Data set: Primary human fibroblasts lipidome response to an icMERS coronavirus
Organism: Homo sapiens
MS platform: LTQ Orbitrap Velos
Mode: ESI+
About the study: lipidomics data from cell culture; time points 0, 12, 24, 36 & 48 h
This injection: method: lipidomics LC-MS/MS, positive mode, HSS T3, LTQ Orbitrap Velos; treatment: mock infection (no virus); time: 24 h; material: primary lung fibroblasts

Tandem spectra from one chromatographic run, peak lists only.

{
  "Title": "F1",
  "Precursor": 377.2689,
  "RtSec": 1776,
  "mzs": [111.082,128.954,130.133,149.023,234.923],
  "intensities": [18,97,25,100,29]
}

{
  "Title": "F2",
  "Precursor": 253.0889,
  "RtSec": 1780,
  "mzs": [56.993,59.090,98.989,123.126,128.960,149.094,151.172,175.074,177.037,193.163,195.164,197.100,207.231,208.888,210.217,211.170,217.202,235.197],
  "intensities": [5,15,8,5,7,5,10,11,11,15,32,5,10,5,5,23,30,100]
}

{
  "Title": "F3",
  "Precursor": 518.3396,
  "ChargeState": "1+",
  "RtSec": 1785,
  "mzs": [128.953,361.156,417.219,473.281],
  "intensities": [2,15,100,50]
}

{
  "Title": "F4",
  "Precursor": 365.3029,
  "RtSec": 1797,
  "mzs": [96.920,111.061,193.203,213.214,267.286,277.279,281.293,291.259,297.240,305.327,307.278,309.377,313.335,315.374,329.371,347.428,348.382,365.305],
  "intensities": [2,3,2,2,2,12,3,4,12,2,9,2,3,2,7,37,6,100]
}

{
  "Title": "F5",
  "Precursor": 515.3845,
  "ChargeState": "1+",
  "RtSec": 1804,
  "mzs": [123.084,165.057,317.060,403.447,413.491,430.076,431.205,433.250,435.395,440.664,441.439,455.283,459.342,470.415,472.440,497.474,498.444,506.581],
  "intensities": [12,13,13,12,20,37,45,27,11,13,27,25,34,24,17,100,26,17]
}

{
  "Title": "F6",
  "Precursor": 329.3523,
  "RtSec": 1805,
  "mzs": [98.984,121.087,128.953,136.880,156.175,163.163,184.203,209.095,212.237,217.048,268.263,271.954,273.113,301.331,303.180,311.165,311.315,322.336],
  "intensities": [100,6,18,7,24,9,6,8,20,8,13,9,25,21,7,14,14,6]
}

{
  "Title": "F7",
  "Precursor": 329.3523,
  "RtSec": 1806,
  "mzs": [175.038,177.061,187.166,189.205,205.231,217.157,245.137,251.099,253.025,255.155,268.260,269.222,270.099,273.221,285.133,293.147,311.354,312.367],
  "intensities": [14,10,10,8,12,17,22,41,100,19,13,20,10,40,7,7,61,33]
}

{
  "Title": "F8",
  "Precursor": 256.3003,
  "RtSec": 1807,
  "mzs": [135.069,138.099,141.050,157.177,171.107,187.126,192.233,194.232,195.211,197.084,201.169,214.193,220.209,223.270,224.269,238.258,239.230,239.972],
  "intensities": [10,9,25,13,23,13,30,13,16,36,32,21,10,14,12,85,100,10]
}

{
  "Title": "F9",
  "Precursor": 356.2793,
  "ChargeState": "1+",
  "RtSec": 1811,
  "mzs": [128.953,143.841,144.927,207.240,282.150,284.879,286.011,287.012,295.299,315.674,338.377],
  "intensities": [46,15,23,13,16,14,20,17,38,15,100]
}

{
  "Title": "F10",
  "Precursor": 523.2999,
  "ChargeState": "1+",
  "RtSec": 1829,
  "mzs": [117.012,193.047,221.106,297.204,309.170,323.284,325.192,401.244,445.378,505.371],
  "intensities": [13,11,11,4,10,2,46,100,3,8]
}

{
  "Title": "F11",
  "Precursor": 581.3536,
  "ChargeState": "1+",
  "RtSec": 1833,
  "mzs": [255.303,465.343,473.197,478.385,496.147,497.015,508.451,518.726,521.356,522.253,523.483,525.374,536.783,537.612,549.480,562.290,563.459,572.464],
  "intensities": [17,9,20,17,12,11,13,10,18,10,14,27,20,12,9,11,100,18]
}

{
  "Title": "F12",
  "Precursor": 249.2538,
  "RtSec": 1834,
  "mzs": [109.094,118.074,132.089,161.115,175.115,176.109,219.089,231.200,232.139],
  "intensities": [2,28,100,13,3,14,4,7,2]
}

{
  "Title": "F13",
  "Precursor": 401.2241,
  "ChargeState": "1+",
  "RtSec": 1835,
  "mzs": [289.099,311.294,312.298,345.162,401.224],
  "intensities": [1,16,4,24,100]
}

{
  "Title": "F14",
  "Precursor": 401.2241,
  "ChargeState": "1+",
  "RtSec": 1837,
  "mzs": [117.038,167.148,193.145,203.158,289.213,301.327,312.345,327.329,341.183,343.213,345.218,346.361,355.303,365.433,383.407,384.373],
  "intensities": [5,2,6,2,2,2,23,3,2,2,100,13,4,4,22,3]
}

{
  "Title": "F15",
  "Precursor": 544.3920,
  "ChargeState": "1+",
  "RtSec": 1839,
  "mzs": [404.680,431.401,447.509,457.520,459.313,464.542,470.227,474.687,481.353,484.305,485.461,486.401,487.271,497.359,509.481,526.601,527.545,535.703],
  "intensities": [8,9,8,11,41,10,12,10,8,19,21,14,9,22,22,100,77,12]
}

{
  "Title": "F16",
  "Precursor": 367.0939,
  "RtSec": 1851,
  "mzs": [109.074,123.144,139.177,177.217,193.211,207.233,225.287,251.212,265.239,307.360,309.063,321.370,325.319,331.367,340.121,348.271,349.359,350.362],
  "intensities": [5,11,4,9,6,8,5,7,7,5,94,6,7,8,31,4,100,5]
}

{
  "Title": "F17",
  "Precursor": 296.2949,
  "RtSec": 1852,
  "mzs": [98.095,111.120,125.081,156.166,184.167,193.034,194.228,198.232,205.181,212.176,219.168,240.257,251.085,252.023,254.209,255.958,278.324,279.222],
  "intensities": [9,29,10,9,28,13,10,35,12,23,7,27,44,7,12,8,100,56]
}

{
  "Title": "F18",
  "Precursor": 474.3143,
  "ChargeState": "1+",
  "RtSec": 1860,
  "mzs": [129.062,325.398,343.299,354.337,362.322,369.343,388.998,405.694,413.308,416.679,418.281,419.314,438.262,439.435,448.322,456.383,457.341,465.780],
  "intensities": [2,7,2,4,9,3,5,4,4,6,100,3,3,6,3,27,82,4]
}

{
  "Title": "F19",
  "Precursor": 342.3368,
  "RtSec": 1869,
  "mzs": [79.059,94.990,97.097,98.045,109.100,111.112,112.061,124.118,166.190,170.130,265.038,268.307,295.320,297.212,307.164,314.384,324.309,325.383],
  "intensities": [6,21,8,4,6,4,5,4,6,8,4,37,4,6,4,14,100,33]
}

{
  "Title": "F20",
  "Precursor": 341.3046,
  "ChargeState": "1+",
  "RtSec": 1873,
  "mzs": [81.068,83.086,85.041,95.059,97.032,109.051,111.067,123.017,125.008,137.007,151.063,165.100,193.143,228.184,249.201,267.223,285.269,323.274],
  "intensities": [21,13,8,30,35,25,17,18,6,16,8,4,4,8,15,47,100,5]
}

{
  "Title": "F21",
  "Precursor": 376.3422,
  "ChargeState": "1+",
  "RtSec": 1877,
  "mzs": [133.020,151.139,164.855,206.164,259.082,260.038,265.282,293.291,314.271,315.351,330.232,331.288,334.410,341.331,342.080,348.327,358.351,359.401],
  "intensities": [4,4,5,6,3,3,2,4,5,3,4,6,6,7,3,8,29,100]
}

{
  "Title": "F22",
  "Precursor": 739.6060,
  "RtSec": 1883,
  "mzs": [381.300,399.297,473.208,493.447,549.431,605.529,607.527,636.126,641.705,655.195,665.632,668.781,679.820,680.749,681.716,704.991,709.625,721.702],
  "intensities": [16,44,24,20,18,32,19,19,24,22,49,17,33,20,100,20,16,78]
}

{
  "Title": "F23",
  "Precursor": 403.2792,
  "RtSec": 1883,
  "mzs": [137.018,329.242,403.279],
  "intensities": [23,100,17]
}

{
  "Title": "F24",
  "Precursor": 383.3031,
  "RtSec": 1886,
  "mzs": [109.123,136.971,177.183,183.116,207.231,228.281,239.054,249.251,252.195,257.213,267.284,291.177,309.278,323.355,325.136,327.253,365.409,366.298],
  "intensities": [7,4,6,6,6,18,12,9,6,9,6,5,7,31,4,18,100,10]
}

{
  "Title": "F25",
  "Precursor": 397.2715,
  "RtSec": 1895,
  "mzs": [165.085,166.209,284.899,294.959,312.102,323.240,325.315,337.245,341.283,353.164,354.406,355.392,359.318,361.433,367.423,379.290,380.275,389.042],
  "intensities": [6,6,5,6,4,100,4,22,17,4,8,14,10,12,5,47,19,4]
}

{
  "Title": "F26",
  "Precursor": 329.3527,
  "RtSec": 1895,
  "mzs": [98.984,128.954,132.158,160.806,174.992,209.098,226.886,255.121,268.267,329.357],
  "intensities": [100,16,9,9,24,11,19,11,15,44]
}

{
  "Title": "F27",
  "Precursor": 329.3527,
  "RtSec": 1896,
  "mzs": [175.017,177.020,183.080,196.892,207.094,217.199,245.025,250.978,252.191,253.028,253.969,255.147,270.262,271.148,285.241,287.168,311.297,312.308],
  "intensities": [7,12,17,13,6,9,7,67,6,100,11,11,12,6,14,8,22,15]
}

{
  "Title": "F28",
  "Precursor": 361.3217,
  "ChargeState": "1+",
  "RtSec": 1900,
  "mzs": [123.058,132.103,175.200,192.096,217.114,230.148,259.205,268.257,269.220,273.195,284.272,287.107,300.902,302.055,305.342,341.324,343.375,344.199],
  "intensities": [5,5,4,4,4,4,4,4,6,4,4,5,8,6,8,4,100,9]
}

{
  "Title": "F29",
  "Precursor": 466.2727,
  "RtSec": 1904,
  "mzs": [107.848,381.287,421.037,425.310,429.460,430.510,447.524,448.466,449.455],
  "intensities": [2,100,5,3,3,10,8,81,9]
}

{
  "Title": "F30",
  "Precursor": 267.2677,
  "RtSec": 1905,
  "mzs": [80.963,97.125,108.995,111.137,123.083,125.075,137.063,155.124,165.133,169.132,179.232,193.160,207.219,221.270,223.282,225.068,231.283,249.196],
  "intensities": [13,31,9,27,25,6,13,9,16,18,12,8,10,7,10,9,12,100]
}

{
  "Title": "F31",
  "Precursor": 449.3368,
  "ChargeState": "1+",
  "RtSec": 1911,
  "mzs": [123.101,139.097,337.239,347.408,364.089,365.070,386.267,389.363,391.360,393.362,403.446,405.697,407.318,414.364,431.409,432.385,433.249,440.474],
  "intensities": [7,6,5,11,14,5,5,26,30,29,7,5,11,5,100,16,8,5]
}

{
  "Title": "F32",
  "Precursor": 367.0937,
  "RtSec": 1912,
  "mzs": [95.086,97.101,102.864,109.101,121.101,123.116,128.953,139.073,181.891,283.735,286.315,290.308,314.995],
  "intensities": [54,61,44,81,43,100,76,91,40,39,43,45,42]
}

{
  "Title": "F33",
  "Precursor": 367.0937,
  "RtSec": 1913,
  "mzs": [100.078,109.117,137.080,139.023,163.152,212.203,218.175,267.305,279.295,281.749,293.304,307.281,309.110,311.291,321.345,335.255,340.164,349.340],
  "intensities": [4,6,5,11,7,7,4,5,7,5,7,14,83,6,4,4,21,100]
}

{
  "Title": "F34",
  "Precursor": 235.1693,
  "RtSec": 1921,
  "mzs": [109.149,118.158,123.090,125.102,128.998,137.134,139.045,151.004,161.062,165.007,175.090,179.099,189.026,193.140,194.051,207.228,208.251,218.072],
  "intensities": [3,100,5,3,3,3,3,6,7,8,9,20,4,19,4,14,5,6]
}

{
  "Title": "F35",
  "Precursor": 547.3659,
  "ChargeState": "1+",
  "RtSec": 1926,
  "mzs": [292.149,377.381,417.235,427.289,428.477,429.279,461.809,463.110,473.342,487.333,488.287,489.292,502.415,511.467,515.452,529.319,530.455,538.841],
  "intensities": [9,8,22,14,14,9,17,20,8,62,9,26,24,18,9,100,54,40]
}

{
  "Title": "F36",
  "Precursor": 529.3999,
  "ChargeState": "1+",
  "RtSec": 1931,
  "mzs": [368.728,377.101,388.369,417.378,444.153,445.212,455.383,471.482,473.426,476.842,484.863,485.470,494.431,503.983,511.618,512.361,520.243,521.443],
  "intensities": [9,13,6,12,6,12,6,22,100,6,7,8,31,7,32,10,16,11]
}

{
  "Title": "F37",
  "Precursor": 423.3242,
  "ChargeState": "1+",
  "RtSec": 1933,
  "mzs": [209.086,265.296,296.943,309.143,349.396,353.366,363.360,365.149,366.210,367.393,377.386,378.392,380.267,381.278,393.429,405.384,406.346,415.433],
  "intensities": [4,4,5,6,5,6,16,4,8,6,21,10,4,10,4,100,21,9]
}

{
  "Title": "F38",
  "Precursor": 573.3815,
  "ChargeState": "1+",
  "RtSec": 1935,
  "mzs": [377.425,485.652,488.307,491.601,492.235,499.674,513.232,514.117,515.308,520.531,527.503,528.532,529.323,530.324,541.423,554.674,555.560,556.599],
  "intensities": [21,14,58,13,17,14,28,19,46,21,25,24,15,19,15,31,100,36]
}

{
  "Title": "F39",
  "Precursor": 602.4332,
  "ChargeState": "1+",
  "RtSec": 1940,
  "mzs": [154.035,156.917,290.315,312.357,364.390,464.512,515.466,517.228,543.574,544.674,547.021,555.463,557.581,567.395,584.512,585.466,593.026,593.720],
  "intensities": [25,28,15,22,18,21,79,27,23,38,26,18,59,32,100,94,25,19]
}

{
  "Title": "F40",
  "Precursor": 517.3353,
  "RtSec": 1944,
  "mzs": [128.953,347.141,348.143,349.147,403.202,404.206,405.209,460.269,461.272,517.334],
  "intensities": [2,2,7,6,8,57,100,25,96,25]
}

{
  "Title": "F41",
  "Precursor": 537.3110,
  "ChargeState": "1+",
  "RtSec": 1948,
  "mzs": [281.264,282.077,300.198,339.288,407.433,415.337,449.518,452.141,461.499,463.447,477.445,479.511,501.501,502.747,504.187,519.353,520.241,521.234],
  "intensities": [11,8,5,5,4,12,6,8,4,4,14,11,7,7,41,49,100,5]
}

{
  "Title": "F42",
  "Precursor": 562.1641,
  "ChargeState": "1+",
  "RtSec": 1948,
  "mzs": [128.953,128.989,201.941,225.092,270.241,274.217,348.144,359.884,361.284,362.289,379.293,403.206,404.207,405.209,410.275,451.807,460.270,461.273],
  "intensities": [10,4,4,4,8,10,7,4,100,15,7,6,26,31,4,4,8,19]
}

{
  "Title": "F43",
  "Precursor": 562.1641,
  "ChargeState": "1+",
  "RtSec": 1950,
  "mzs": [361.318,362.425,499.397,502.146,516.387,517.410,518.721,543.660,544.600,545.542],
  "intensities": [42,12,2,4,44,100,3,7,11,2]
}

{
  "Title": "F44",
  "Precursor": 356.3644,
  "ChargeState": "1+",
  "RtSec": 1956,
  "mzs": [175.175,202.997,269.041,272.111,276.819,286.050,293.254,295.368,297.366,298.996,300.369,301.282,311.253,314.165,321.263,324.299,338.338,339.274],
  "intensities": [10,13,19,9,14,11,14,39,15,11,27,15,11,9,11,11,100,20]
}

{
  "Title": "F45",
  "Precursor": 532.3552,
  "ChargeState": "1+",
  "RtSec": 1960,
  "mzs": [211.066,249.137,371.283,414.315,420.427,446.839,469.356,471.372,472.260,473.385,475.432,476.299,485.414,488.056,497.550,505.439,514.517,515.497],
  "intensities": [10,7,7,13,12,7,8,8,10,18,27,75,15,17,10,9,40,100]
}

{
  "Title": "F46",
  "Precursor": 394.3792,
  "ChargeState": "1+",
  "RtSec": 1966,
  "mzs": [109.091,180.086,292.036,307.294,308.725,310.181,319.093,321.291,324.389,328.386,336.321,349.419,350.263,352.283,358.386,362.432,376.439,377.413],
  "intensities": [9,6,7,10,25,7,6,14,9,12,35,16,10,14,10,7,100,82]
}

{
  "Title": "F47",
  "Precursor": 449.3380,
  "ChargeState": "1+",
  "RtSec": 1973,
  "mzs": [166.962,291.071,314.163,319.309,375.252,376.260,389.295,390.086,391.320,393.374,403.454,404.363,407.323,409.049,430.429,431.410,432.358,433.187],
  "intensities": [5,5,4,8,5,4,16,4,16,12,5,12,5,5,6,100,10,8]
}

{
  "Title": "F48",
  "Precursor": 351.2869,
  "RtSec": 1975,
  "mzs": [125.061,127.141,130.101,149.102,151.190,165.191,187.033,193.190,206.943,277.219,289.007,291.340,294.290,295.289,315.387,322.378,334.399,349.250],
  "intensities": [23,42,31,54,72,25,23,32,24,53,31,74,43,20,100,20,43,23]
}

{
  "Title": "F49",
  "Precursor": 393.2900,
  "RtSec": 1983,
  "mzs": [71.075,72.091,113.060,114.040,148.933,149.935,150.956,166.978,167.955,169.067,262.134,263.095,279.114,280.139,281.124,335.328,375.333,376.311],
  "intensities": [16,7,31,21,72,73,40,17,11,11,14,18,19,67,100,13,37,22]
}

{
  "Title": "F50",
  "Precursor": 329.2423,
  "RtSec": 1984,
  "mzs": [131.126,137.028,175.035,177.078,187.067,197.028,209.132,219.127,251.007,253.034,255.159,267.253,269.139,275.099,298.294,311.370,312.238,329.242],
  "intensities": [1,2,5,3,2,1,2,3,15,28,2,2,3,1,3,9,6,100]
}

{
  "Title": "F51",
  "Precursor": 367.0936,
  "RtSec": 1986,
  "mzs": [123.122,125.135,181.053,191.219,269.305,291.286,293.194,307.088,308.350,309.074,311.258,321.271,325.331,331.358,340.082,348.370,349.345,350.288],
  "intensities": [3,3,5,3,6,3,3,11,5,100,5,3,3,6,43,5,54,5]
}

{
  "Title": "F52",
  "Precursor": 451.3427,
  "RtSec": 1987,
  "mzs": [151.142,163.037,166.951,223.197,230.160,281.256,339.288,363.358,364.370,369.388,391.390,392.391,393.392,409.696,410.456,415.440,433.407,434.377],
  "intensities": [5,6,6,4,5,4,5,6,6,24,15,22,10,7,10,8,100,17]
}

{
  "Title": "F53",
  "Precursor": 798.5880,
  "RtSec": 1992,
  "mzs": [184.069,407.937,492.245,493.596,513.543,514.501,515.484,527.471,613.770,662.940,713.045,713.819,737.685,738.739,739.700,740.787,780.952,781.842],
  "intensities": [22,14,17,17,27,20,24,15,14,13,15,16,25,15,100,36,35,42]
}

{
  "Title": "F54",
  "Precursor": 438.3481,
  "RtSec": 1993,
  "mzs": [391.722,392.373,393.313,420.422,421.462],
  "intensities": [2,18,100,9,11]
}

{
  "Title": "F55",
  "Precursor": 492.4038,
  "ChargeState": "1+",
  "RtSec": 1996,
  "mzs": [133.088,211.248,395.317,404.454,405.395,407.365,411.372,429.366,432.379,433.416,434.400,435.453,447.475,457.443,474.502,483.926,484.579,490.558],
  "intensities": [6,6,9,7,7,40,19,7,23,10,7,12,59,13,100,19,15,11]
}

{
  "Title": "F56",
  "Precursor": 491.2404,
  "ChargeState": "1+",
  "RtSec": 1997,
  "mzs": [164.921,184.889,184.989,206.977,207.975,208.985,223.977,224.979,329.249,445.231,487.206,489.224,491.240],
  "intensities": [3,6,2,4,3,5,6,100,3,2,11,36,59]
}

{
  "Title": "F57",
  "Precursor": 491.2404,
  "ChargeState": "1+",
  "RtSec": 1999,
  "mzs": [164.968,184.892,207.002,375.377,377.463,392.452,403.208,406.337,417.210,433.459,446.334,447.286,472.401,473.474,474.470,483.505,488.337,489.327],
  "intensities": [8,9,20,9,7,19,16,8,14,24,16,7,8,100,51,11,11,22]
}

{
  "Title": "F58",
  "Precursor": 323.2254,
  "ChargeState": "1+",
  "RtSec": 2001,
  "mzs": [83.107,109.046,123.106,125.052,151.185,179.132,193.085,197.204,233.213,239.250,249.227,261.269,264.178,265.255,277.245,281.270,305.244,306.331],
  "intensities": [4,16,5,5,6,8,9,5,7,6,6,4,6,14,8,11,100,19]
}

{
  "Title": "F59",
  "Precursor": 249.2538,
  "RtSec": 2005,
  "mzs": [118.038,132.021,161.158,176.178,231.180,232.202],
  "intensities": [35,100,5,6,10,3]
}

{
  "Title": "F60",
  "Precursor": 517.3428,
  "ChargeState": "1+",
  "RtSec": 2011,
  "mzs": [387.240,405.295,443.334,459.496,461.352,499.494,500.561],
  "intensities": [9,12,18,3,100,21,5]
}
